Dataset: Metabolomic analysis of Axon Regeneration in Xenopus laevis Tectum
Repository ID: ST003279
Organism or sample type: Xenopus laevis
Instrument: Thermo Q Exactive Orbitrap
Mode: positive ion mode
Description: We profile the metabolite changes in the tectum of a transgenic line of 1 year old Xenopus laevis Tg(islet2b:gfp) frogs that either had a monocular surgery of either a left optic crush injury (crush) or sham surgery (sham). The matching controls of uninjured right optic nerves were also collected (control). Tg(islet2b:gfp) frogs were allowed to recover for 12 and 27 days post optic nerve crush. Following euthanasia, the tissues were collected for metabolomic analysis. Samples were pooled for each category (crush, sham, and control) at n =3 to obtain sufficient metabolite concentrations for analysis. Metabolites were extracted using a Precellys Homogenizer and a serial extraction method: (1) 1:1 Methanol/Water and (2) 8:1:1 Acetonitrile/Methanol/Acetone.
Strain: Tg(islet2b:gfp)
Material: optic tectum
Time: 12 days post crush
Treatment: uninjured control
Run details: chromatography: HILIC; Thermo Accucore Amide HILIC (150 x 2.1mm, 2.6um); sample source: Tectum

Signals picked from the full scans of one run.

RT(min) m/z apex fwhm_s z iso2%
1.79 495.0894 7.9e4 4 - -
1.79 405.0521 7.8e4 4 - -
1.79 398.2405 7.8e4 7 - -
1.79 473.3437 7.8e4 7 - -
1.79 703.3776 7.8e4 4 - -
1.79 669.4165 7.7e4 4 - -
1.79 130.1226 7.5e4 7 - -
1.79 529.2703 7.5e4 5 - -
1.79 449.3474 7.5e4 6 - -
1.79 200.2369 7.4e4 7 - -
1.79 144.1381 7.3e4 7 - -
1.79 286.2731 7.3e4 10 - -
1.79 462.2970 7.2e4 4 - -
1.79 629.3129 7.1e4 5 - -
1.79 440.3567 7.1e4 4 - -
1.79 504.3367 7.1e4 4 - -
1.79 560.4145 7.0e4 4 - -
1.79 528.4089 7.0e4 4 - -
1.79 183.1489 7.0e4 4 - -
1.79 644.4928 7.0e4 4 - -
1.79 874.5260 6.9e4 4 - -
1.79 399.2499 6.6e4 5 - -
1.79 479.3576 6.6e4 12 - -
1.79 459.3278 6.6e4 9 - -
1.79 210.1331 6.6e4 4 - -
1.79 507.3267 6.5e4 6 - -
1.90 88.1124 1.2e6 4 - -
1.90 79.9902 5.5e5 3 - -
1.90 87.1002 3.6e5 4 - -
1.90 342.3356 3.4e5 3 1 -
1.90 95.0606 3.1e5 4 - -
1.90 103.0949 2.1e5 4 - -
1.90 132.1017 2.1e5 3 - -
1.90 340.3200 1.6e5 3 - -
1.90 553.3120 1.5e5 3 - -
1.90 587.2728 1.2e5 4 - -
1.90 283.3180 8.7e4 3 - -
1.91 205.0788 1.1e6 4 1 -
1.91 256.1746 6.9e5 4 - -
1.91 125.1072 6.1e5 4 - -
